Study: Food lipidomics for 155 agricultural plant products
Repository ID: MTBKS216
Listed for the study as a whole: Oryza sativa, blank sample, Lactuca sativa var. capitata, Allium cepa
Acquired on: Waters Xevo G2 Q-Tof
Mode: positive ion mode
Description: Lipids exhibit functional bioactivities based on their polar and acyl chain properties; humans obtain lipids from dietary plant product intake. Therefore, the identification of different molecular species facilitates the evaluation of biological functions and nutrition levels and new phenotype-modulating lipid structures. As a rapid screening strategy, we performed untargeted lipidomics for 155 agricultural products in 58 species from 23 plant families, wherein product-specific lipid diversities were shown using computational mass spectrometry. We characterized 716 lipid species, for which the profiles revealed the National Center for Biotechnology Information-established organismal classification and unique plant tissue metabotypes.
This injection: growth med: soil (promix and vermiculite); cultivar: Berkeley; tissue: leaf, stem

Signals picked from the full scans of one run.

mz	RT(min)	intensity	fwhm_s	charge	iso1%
145.980	13.54	3.0e2	3	-	-
188.957	13.54	1.0e3	9	-	-
171.148	13.54	3.8e2	3	-	-
197.000	13.55	6.2e2	2	-	-
169.087	13.56	3.4e2	1	-	-
129.101	13.57	4.0e2	1	-	-
155.977	13.57	4.0e2	2	-	-
170.134	13.58	3.9e2	3	-	-
170.128	13.60	6.7e2	2	-	-
105.954	13.60	5.1e2	2	-	-
714.516	13.62	3.7e2	3	-	-
190.954	13.62	5.4e2	1	-	-
149.931	13.63	7.3e2	3	-	-
188.958	13.65	7.1e2	6	-	-
149.934	13.67	5.9e2	3	-	-
190.960	13.67	8.4e2	5	-	-
216.035	13.67	3.6e2	2	-	-
190.956	13.68	6.1e2	2	-	-
147.930	13.68	9.4e2	5	-	-
171.149	13.69	4.8e2	2	-	-
197.000	13.71	3.0e2	2	-	-
207.165	13.73	2.9e2	1	-	-
188.962	13.73	6.6e2	7	-	-
147.934	13.74	7.2e2	7	-	-
103.956	13.75	3.8e2	5	-	-
196.996	13.76	4.6e2	2	-	-
197.004	13.77	7.8e2	2	-	-
190.958	13.78	8.6e2	4	-	-
182.985	13.78	8.3e2	3	-	-
190.960	13.81	6.0e2	3	-	-
149.931	13.82	8.1e2	4	-	-
147.928	13.82	5.8e2	2	-	-
197.000	13.82	3.3e2	2	-	-
171.144	13.85	3.0e2	3	-	-
171.149	13.87	3.3e2	4	-	-
190.956	13.87	6.6e2	4	-	-
391.288	13.87	3.2e2	2	-	-
197.001	13.88	5.1e2	2	-	-
170.135	13.89	4.4e2	2	-	-
188.960	13.91	9.0e2	4	-	-
190.958	13.91	8.1e2	7	-	-
182.986	13.91	3.7e2	5	-	-
188.954	13.93	6.8e2	3	-	-
217.103	13.93	3.7e2	2	-	-
155.974	13.93	3.4e2	4	-	-
149.022	13.93	6.4e2	2	-	-
170.130	13.94	3.5e2	5	-	-
182.988	13.97	3.0e2	2	-	-
105.951	14.00	3.2e2	3	-	-
118.086	14.00	3.1e2	1	-	-
188.956	14.01	8.4e2	4	-	-
149.930	14.02	1.3e3	2	-	-
170.128	14.02	4.7e2	4	-	-
103.949	14.03	4.6e2	1	-	-
146.979	14.05	1.0e3	8	-	-
196.999	14.06	3.9e2	3	-	-
103.955	14.08	3.2e2	3	-	-
391.281	14.08	6.0e2	2	-	-
144.985	14.14	8.6e2	2	-	-
190.960	14.14	4.5e2	2	-	-
171.139	14.15	4.7e2	3	-	-
147.931	14.15	1.1e3	3	-	-
170.130	14.16	4.0e2	4	-	-
190.961	14.18	4.8e2	2	-	-
188.959	14.20	8.1e2	11	-	-
146.972	14.20	4.0e2	2	-	-
118.085	14.20	3.7e2	2	-	-
149.929	14.21	6.2e2	3	-	-
146.980	14.22	8.8e2	9	-	-
182.982	14.23	3.4e2	3	-	-
103.953	14.23	3.2e2	3	-	-
197.000	14.23	4.6e2	6	-	-
190.954	14.24	4.7e2	2	-	-
118.085	14.24	4.7e2	1	-	-
170.128	14.24	4.5e2	3	-	-
149.932	14.25	9.0e2	5	-	-
149.929	14.27	7.4e2	2	-	-
205.064	14.27	5.8e2	2	-	-
170.127	14.29	4.7e2	2	-	-
190.957	14.29	8.4e2	11	-	-
153.124	14.29	4.6e2	2	-	-
171.156	14.30	4.7e2	2	-	-
170.133	14.31	3.6e2	5	-	-
182.987	14.31	3.2e2	2	-	-
207.157	14.33	4.5e2	1	-	-
196.999	14.33	5.6e2	3	-	-
170.133	14.36	4.9e2	1	-	-
181.124	14.38	3.5e2	1	-	-
149.929	14.39	8.6e2	4	-	-
149.933	14.43	7.6e2	3	-	-
182.982	14.46	4.3e2	2	-	-
